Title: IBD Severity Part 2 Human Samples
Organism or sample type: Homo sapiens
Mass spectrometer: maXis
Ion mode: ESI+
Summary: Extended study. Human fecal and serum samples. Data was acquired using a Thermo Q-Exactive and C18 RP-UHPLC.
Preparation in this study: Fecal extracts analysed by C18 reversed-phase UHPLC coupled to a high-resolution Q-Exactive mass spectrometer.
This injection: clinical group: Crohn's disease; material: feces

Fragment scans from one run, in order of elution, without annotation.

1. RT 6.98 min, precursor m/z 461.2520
151.077[4%]
397.238[36%]
398.242[4%]
415.250[65%]
416.256[21%]
417.260[4%]
433.263[100%]
434.267[25%]
435.271[8%]
451.272[89%]
452.278[35%]
453.275[7%]
459.329[6%]

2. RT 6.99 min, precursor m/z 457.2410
80.948[17%]
359.292[8%]
397.241[49%]
398.239[13%]
415.249[56%]
416.249[10%]
433.263[54%]
434.265[12%]
451.273[100%]
452.274[12%]

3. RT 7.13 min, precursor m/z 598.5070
133.086[10%]
157.121[5%]
163.148[6%]
165.163[5%]
166.089[9%]
171.137[6%]
177.109[6%]
185.150[4%]
191.771[5%]
199.169[6%]
247.243[21%]
248.251[6%]
265.252[44%]
266.257[8%]
283.263[100%]
284.262[13%]
345.238[5%]
357.235[4%]

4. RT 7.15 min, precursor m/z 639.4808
321.211[13%]
339.221[71%]
340.223[17%]
357.231[100%]
358.234[20%]
375.242[53%]
376.244[10%]
639.487[24%]

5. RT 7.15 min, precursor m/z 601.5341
85.100[8%]
97.101[10%]
109.101[7%]
121.101[9%]
125.095[11%]
135.116[13%]
139.111[17%]
143.106[10%]
149.132[17%]
153.127[20%]
157.122[9%]
163.147[15%]
167.143[15%]
171.138[10%]
177.163[11%]
181.158[12%]
185.153[11%]
191.179[8%]
195.174[12%]
199.169[10%]
209.190[9%]
213.184[10%]
247.241[69%]
248.245[12%]
265.252[100%]
266.255[23%]
283.263[78%]
284.266[17%]

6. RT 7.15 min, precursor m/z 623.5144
323.255[100%]
324.259[21%]

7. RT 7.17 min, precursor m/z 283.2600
67.054[30%]
69.069[100%]
71.085[10%]
77.038[13%]
79.054[54%]
81.069[86%]
83.049[17%]
83.085[70%]
91.054[32%]
93.070[100%]
94.073[10%]
95.085[83%]
97.064[52%]
97.101[42%]
98.068[8%]
105.069[9%]
107.085[74%]
109.101[43%]
111.080[27%]
111.117[9%]
121.101[64%]
123.116[10%]
125.096[13%]
135.116[40%]
139.111[19%]
149.131[15%]
153.125[9%]
163.148[8%]

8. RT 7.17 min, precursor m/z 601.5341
85.100[7%]
97.100[9%]
111.080[7%]
111.116[7%]
121.101[9%]
125.095[12%]
135.116[16%]
139.111[16%]
149.132[18%]
153.127[17%]
157.121[9%]
163.148[15%]
167.143[17%]
171.137[9%]
177.164[13%]
181.158[14%]
185.153[9%]
191.179[11%]
195.174[10%]
199.168[11%]
209.190[9%]
213.184[9%]
247.242[65%]
248.245[14%]
265.252[100%]
266.255[20%]
283.263[94%]
284.266[20%]

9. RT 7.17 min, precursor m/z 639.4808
321.210[13%]
339.220[68%]
340.224[13%]
357.231[100%]
358.234[21%]
375.242[49%]
376.244[8%]
639.487[34%]

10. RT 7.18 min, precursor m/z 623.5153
323.255[100%]
324.259[19%]
540.004[6%]

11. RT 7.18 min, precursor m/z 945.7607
345.237[100%]
346.240[23%]
639.487[8%]
640.490[19%]
641.493[27%]
642.497[7%]
643.479[8%]
645.497[4%]

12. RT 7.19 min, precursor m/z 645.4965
345.238[56%]
346.271[100%]
347.273[21%]
361.224[6%]

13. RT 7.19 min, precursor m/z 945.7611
345.237[100%]
346.242[20%]
639.489[8%]
640.490[18%]
641.494[29%]
642.494[9%]
643.484[11%]
645.498[6%]

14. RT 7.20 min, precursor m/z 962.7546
345.236[9%]
639.484[23%]
640.488[11%]
661.468[73%]
662.500[100%]
663.505[47%]
664.508[8%]
666.496[5%]
667.487[16%]
668.515[6%]

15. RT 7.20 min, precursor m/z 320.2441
62.059[45%]
81.069[95%]
93.070[100%]
95.084[52%]
97.100[95%]
121.098[80%]
123.113[52%]
149.132[62%]
177.159[43%]
247.244[62%]
265.253[68%]
273.138[43%]

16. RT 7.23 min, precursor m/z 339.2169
110.976[4%]
146.996[4%]
321.209[54%]
322.214[13%]
337.204[4%]
339.221[100%]

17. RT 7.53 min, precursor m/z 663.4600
87.043[9%]
89.058[9%]
133.083[8%]
146.094[7%]
149.042[5%]
177.111[14%]
210.114[5%]
250.800[5%]
435.223[5%]
663.468[100%]

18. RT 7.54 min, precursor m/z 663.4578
73.027[4%]
89.059[6%]
102.069[4%]
124.081[4%]
133.085[8%]
166.089[9%]
177.109[7%]
188.103[4%]
210.118[3%]
239.153[3%]
276.134[3%]
320.880[4%]
551.299[3%]
663.465[100%]

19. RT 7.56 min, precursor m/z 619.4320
89.059[9%]
124.080[5%]
133.086[4%]
210.113[4%]
269.938[5%]
289.943[7%]
331.956[4%]
353.956[4%]
393.970[19%]
413.975[14%]
415.972[9%]
455.987[16%]
457.973[4%]
475.992[14%]
477.988[34%]
496.004[4%]
540.006[92%]
541.009[8%]
558.018[29%]
559.007[4%]
613.338[4%]
619.438[100%]

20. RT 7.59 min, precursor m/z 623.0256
73.029[5%]
80.053[5%]
89.059[11%]
133.087[8%]
166.091[4%]
186.966[6%]
291.940[4%]
311.946[6%]
331.959[6%]
333.944[5%]
351.960[7%]
352.940[5%]
354.943[4%]
393.974[6%]
413.983[7%]
415.982[11%]
455.987[16%]
457.981[6%]
475.994[10%]
477.989[36%]
478.990[7%]
493.999[4%]
540.005[90%]
541.006[15%]
558.017[34%]
619.442[17%]
620.445[11%]
623.030[100%]

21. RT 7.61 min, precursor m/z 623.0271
124.080[4%]
125.992[5%]
133.085[4%]
204.975[6%]
269.934[3%]
331.958[5%]
353.954[5%]
373.967[4%]
393.968[16%]
395.967[4%]
413.981[6%]
415.973[9%]
455.987[15%]
457.987[6%]
475.992[16%]
477.987[42%]
478.986[4%]
540.006[79%]
541.009[8%]
558.019[18%]
619.441[9%]
620.445[10%]
623.032[100%]

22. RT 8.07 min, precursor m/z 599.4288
89.059[4%]
144.077[6%]
177.107[4%]
319.194[47%]
337.205[100%]
338.209[15%]
339.205[5%]
355.215[21%]
356.215[5%]

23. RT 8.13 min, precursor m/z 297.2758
67.054[29%]
69.069[100%]
71.086[9%]
73.063[8%]
77.040[11%]
79.054[66%]
81.069[95%]
83.049[11%]
83.085[62%]
91.053[16%]
93.069[89%]
95.085[83%]
97.065[43%]
97.101[30%]
105.068[13%]
107.085[64%]
108.090[11%]
109.100[28%]
111.080[24%]
121.101[58%]
123.115[9%]
125.096[9%]
135.116[67%]
139.112[11%]
149.132[14%]
163.148[15%]
177.161[11%]
191.179[10%]

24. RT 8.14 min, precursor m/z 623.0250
89.059[8%]
133.087[7%]
291.944[5%]
292.925[4%]
311.951[4%]
331.954[8%]
336.961[3%]
337.269[6%]
351.963[8%]
393.967[18%]
413.982[6%]
415.976[19%]
455.988[7%]
457.991[4%]
475.997[13%]
477.989[29%]
494.007[5%]
540.008[61%]
541.007[7%]
558.015[17%]
560.010[3%]
602.021[3%]
623.032[100%]

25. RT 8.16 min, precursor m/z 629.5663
89.061[9%]
97.100[5%]
102.067[7%]
107.089[4%]
121.099[6%]
123.113[5%]
124.080[5%]
125.132[9%]
135.118[6%]
137.134[5%]
143.106[10%]
153.127[5%]
163.150[10%]
177.112[9%]
177.161[5%]
191.179[7%]
213.182[5%]
247.242[57%]
248.247[6%]
265.250[53%]
266.256[15%]
297.279[100%]
298.281[21%]
319.194[16%]
328.171[4%]
337.207[22%]
355.213[4%]

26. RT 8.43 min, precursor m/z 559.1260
73.048[3%]
158.964[3%]
188.099[3%]
208.032[2%]
223.061[4%]
225.060[4%]
283.043[3%]
286.015[2%]
287.010[2%]
299.062[3%]
301.052[4%]
301.209[3%]
356.070[3%]
357.070[6%]
358.061[4%]
487.363[3%]
559.129[100%]

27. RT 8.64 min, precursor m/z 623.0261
111.072[3%]
133.086[4%]
166.090[6%]
331.954[6%]
351.962[4%]
353.955[7%]
373.968[3%]
393.974[13%]
413.979[8%]
415.975[13%]
455.992[12%]
456.997[3%]
457.991[3%]
475.998[19%]
477.989[28%]
540.005[63%]
541.003[10%]
558.018[27%]
559.023[4%]
623.033[100%]

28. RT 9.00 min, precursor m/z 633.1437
89.061[9%]
133.085[3%]
184.886[2%]
193.086[3%]
227.038[5%]
232.132[3%]
239.086[3%]
276.157[2%]
287.006[2%]
299.059[3%]
301.073[3%]
324.934[2%]
341.030[2%]
355.066[4%]
356.085[2%]
357.064[6%]
359.074[3%]
570.342[2%]
631.338[2%]
633.153[100%]

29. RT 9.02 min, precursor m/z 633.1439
73.046[4%]
89.061[3%]
133.086[2%]
149.042[1%]
167.060[2%]
177.111[3%]
184.890[2%]
223.064[6%]
224.064[2%]
225.057[3%]
226.042[2%]
283.047[2%]
285.014[3%]
286.008[2%]
287.006[4%]
299.061[2%]
300.059[2%]
301.061[3%]
355.067[4%]
356.066[1%]
357.070[9%]
358.074[2%]
359.030[2%]
359.067[1%]
361.018[2%]
431.088[2%]
516.275[1%]
633.149[100%]

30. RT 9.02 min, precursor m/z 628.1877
89.059[10%]
133.083[12%]
149.047[11%]
207.036[10%]
208.035[11%]
223.064[63%]
224.065[25%]
225.043[14%]
225.063[10%]
226.042[8%]
266.996[8%]
281.051[21%]
285.010[47%]
286.011[16%]
297.084[10%]
299.064[63%]
300.064[9%]
301.058[9%]
341.017[18%]
355.069[100%]
356.072[84%]
357.067[29%]
359.030[32%]
360.032[12%]
371.101[22%]
372.099[11%]
373.083[9%]
429.093[8%]

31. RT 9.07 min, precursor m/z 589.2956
157.088[5%]
162.021[6%]
221.079[5%]
260.819[5%]
299.137[24%]
300.141[9%]
301.156[100%]
302.163[25%]
449.737[5%]

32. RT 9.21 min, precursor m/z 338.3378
67.054[18%]
69.070[86%]
71.085[29%]
79.055[28%]
81.070[58%]
83.085[100%]
86.059[30%]
86.096[13%]
93.069[54%]
95.085[77%]
97.064[50%]
97.101[85%]
100.075[56%]
107.085[55%]
109.100[27%]
111.080[36%]
111.116[24%]
114.091[25%]
121.101[42%]
123.117[17%]
125.095[23%]
128.107[21%]
135.116[51%]
139.111[18%]
142.122[15%]
149.132[37%]
296.330[18%]
338.341[16%]

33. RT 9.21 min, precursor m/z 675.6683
111.117[4%]
123.118[4%]
125.095[5%]
184.170[5%]
303.304[10%]
321.316[24%]
322.319[4%]
338.341[100%]
339.347[24%]

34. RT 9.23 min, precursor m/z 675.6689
83.085[5%]
95.085[5%]
97.100[8%]
109.100[5%]
111.116[5%]
114.091[5%]
128.106[5%]
149.131[4%]
254.248[4%]
303.304[15%]
321.315[28%]
322.319[5%]
338.342[100%]
339.345[28%]

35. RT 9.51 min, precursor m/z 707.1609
73.047[2%]
89.059[2%]
133.027[1%]
184.894[2%]
223.061[4%]
225.057[2%]
252.876[2%]
268.999[2%]
281.052[2%]
283.049[2%]
285.016[2%]
287.007[2%]
297.077[2%]
299.063[4%]
301.070[2%]
342.769[2%]
343.005[2%]
355.070[4%]
356.073[3%]
357.066[9%]
359.026[2%]
359.082[1%]
360.028[3%]
361.031[3%]
371.105[2%]
373.098[3%]
431.081[3%]
707.171[100%]

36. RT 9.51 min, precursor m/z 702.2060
73.046[8%]
184.888[5%]
209.079[6%]
223.065[70%]
224.067[7%]
225.038[9%]
239.096[7%]
267.001[12%]
281.054[11%]
282.054[6%]
285.008[16%]
299.065[34%]
300.062[7%]
341.016[11%]
342.774[6%]
355.071[100%]
356.064[27%]
357.067[17%]
359.027[42%]
360.030[12%]
371.101[24%]
372.093[11%]
373.085[10%]
429.085[35%]
430.096[21%]
431.091[10%]
445.115[5%]
476.198[6%]

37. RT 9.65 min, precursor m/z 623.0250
80.947[4%]
206.970[4%]
284.814[6%]
292.926[4%]
331.951[4%]
353.949[4%]
393.973[18%]
411.981[4%]
413.974[10%]
415.970[14%]
434.984[4%]
455.990[11%]
476.000[11%]
477.995[28%]
478.995[8%]
540.006[82%]
541.012[7%]
542.008[4%]
557.956[6%]
558.016[26%]
559.021[7%]
623.033[100%]

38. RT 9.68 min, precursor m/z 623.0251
184.893[5%]
289.943[4%]
290.931[4%]
311.954[4%]
312.015[3%]
331.951[7%]
333.951[4%]
351.957[5%]
352.945[8%]
353.960[3%]
393.969[11%]
413.979[7%]
415.971[18%]
455.989[11%]
475.993[9%]
477.006[3%]
477.991[35%]
540.009[79%]
541.015[7%]
558.025[24%]
623.034[100%]

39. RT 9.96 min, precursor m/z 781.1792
73.045[5%]
217.111[3%]
223.066[5%]
225.063[4%]
282.055[3%]
284.821[3%]
286.012[5%]
287.008[4%]
299.066[19%]
300.062[13%]
301.065[4%]
343.017[4%]
355.073[25%]
356.073[17%]
357.073[8%]
358.069[4%]
359.035[5%]
360.032[6%]
371.103[13%]
372.101[8%]
373.100[9%]
374.093[5%]
429.087[6%]
430.087[3%]
781.191[100%]

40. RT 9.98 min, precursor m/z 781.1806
73.048[6%]
223.065[12%]
224.070[4%]
225.058[3%]
281.052[5%]
285.012[5%]
287.005[4%]
297.083[3%]
299.069[12%]
300.062[10%]
301.057[4%]
343.016[4%]
355.072[40%]
356.073[27%]
357.070[20%]
358.073[8%]
359.031[7%]
360.029[9%]
361.029[10%]
371.104[10%]
372.103[11%]
373.102[10%]
416.035[4%]
429.091[9%]
430.091[6%]
431.087[8%]
445.122[4%]
781.190[100%]

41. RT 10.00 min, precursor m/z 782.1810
73.046[38%]
149.045[19%]
223.065[42%]
224.066[22%]
225.053[30%]
299.063[41%]
300.076[15%]
301.062[34%]
302.075[16%]
341.017[41%]
355.072[96%]
356.075[86%]
357.073[99%]
358.068[34%]
359.073[23%]
360.036[27%]
361.027[22%]
362.031[16%]
371.104[24%]
372.105[29%]
373.100[100%]
374.105[36%]
375.093[20%]
429.086[18%]
430.088[32%]
431.086[48%]
432.096[16%]
447.124[34%]

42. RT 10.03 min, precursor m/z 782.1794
73.049[20%]
107.967[29%]
150.042[19%]
184.890[25%]
190.902[21%]
223.062[42%]
224.067[19%]
281.050[24%]
283.044[17%]
285.011[19%]
285.820[18%]
286.013[38%]
299.072[31%]
301.059[43%]
342.776[18%]
344.771[17%]
345.775[22%]
355.070[95%]
356.073[98%]
357.074[100%]
358.064[39%]
359.030[39%]
361.031[25%]
371.102[35%]
372.108[34%]
373.095[36%]
375.084[20%]
431.093[29%]

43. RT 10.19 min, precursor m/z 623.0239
125.995[10%]
223.059[5%]
269.934[6%]
284.813[11%]
289.944[8%]
291.938[5%]
311.947[7%]
331.957[10%]
332.939[6%]
393.976[11%]
395.964[4%]
413.977[13%]
415.975[12%]
455.992[19%]
457.981[5%]
475.996[27%]
477.001[5%]
477.991[37%]
478.992[4%]
540.008[100%]
541.008[10%]
558.017[34%]
559.018[5%]

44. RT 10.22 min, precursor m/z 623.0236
82.946[5%]
122.000[6%]
223.071[7%]
284.811[10%]
311.951[7%]
333.956[5%]
351.959[13%]
352.943[8%]
373.961[5%]
393.974[17%]
395.971[5%]
411.985[5%]
413.975[19%]
415.973[7%]
455.996[16%]
457.979[5%]
475.997[27%]
476.968[6%]
477.996[48%]
540.007[100%]
541.009[12%]
557.960[5%]
558.017[32%]
621.000[5%]
621.326[5%]

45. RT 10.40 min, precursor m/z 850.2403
223.065[17%]
224.065[6%]
281.053[13%]
285.012[10%]
297.085[14%]
299.064[30%]
300.063[4%]
301.062[6%]
341.021[8%]
355.073[100%]
356.073[34%]
357.070[16%]
358.071[4%]
359.032[19%]
360.035[6%]
371.105[61%]
372.104[26%]
373.100[14%]
415.037[4%]
429.092[33%]
430.093[13%]
431.091[7%]
445.122[21%]
446.125[9%]
447.124[5%]

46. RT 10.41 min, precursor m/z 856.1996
149.045[12%]
223.066[18%]
224.063[20%]
281.055[21%]
285.008[13%]
287.008[15%]
299.064[47%]
300.064[12%]
301.062[17%]
344.022[12%]
355.072[99%]
356.073[68%]
357.072[100%]
358.069[22%]
359.033[30%]
360.034[18%]
361.029[41%]
371.103[54%]
372.106[54%]
373.101[71%]
374.104[14%]
429.092[25%]
430.093[28%]
431.096[28%]
432.092[15%]
445.123[19%]
447.124[20%]
505.112[11%]

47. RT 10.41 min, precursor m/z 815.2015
147.064[11%]
149.046[16%]
167.054[7%]
221.087[13%]
222.081[6%]
225.043[12%]
239.098[28%]
240.096[9%]
241.092[4%]
281.051[12%]
285.018[17%]
295.100[4%]
299.064[24%]
300.064[10%]
301.062[9%]
341.017[6%]
355.072[100%]
356.074[24%]
357.068[17%]
359.030[23%]
360.040[7%]
373.077[5%]
415.042[17%]
416.049[5%]
419.006[8%]
429.095[5%]
430.096[7%]
503.115[5%]

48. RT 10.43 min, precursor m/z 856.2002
167.056[11%]
223.067[20%]
225.066[13%]
281.056[11%]
283.051[17%]
285.010[9%]
297.085[10%]
299.064[27%]
300.064[13%]
301.062[15%]
355.073[84%]
356.073[58%]
357.070[100%]
358.071[21%]
359.031[18%]
359.070[10%]
360.032[16%]
361.031[29%]
371.106[49%]
372.107[40%]
373.102[46%]
429.091[17%]
430.095[11%]
431.091[34%]
432.092[15%]
445.123[13%]
446.125[20%]
447.125[13%]

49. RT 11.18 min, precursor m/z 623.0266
148.985[36%]
197.086[23%]
282.118[21%]
351.010[23%]
393.972[20%]
414.317[21%]
477.998[63%]
540.026[100%]
558.037[24%]

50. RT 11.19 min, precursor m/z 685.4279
80.951[55%]
189.053[50%]
203.123[61%]
216.929[100%]
271.120[51%]
274.984[78%]
683.342[54%]
683.430[52%]
683.578[53%]

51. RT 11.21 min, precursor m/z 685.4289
80.948[83%]
191.031[100%]
216.930[60%]
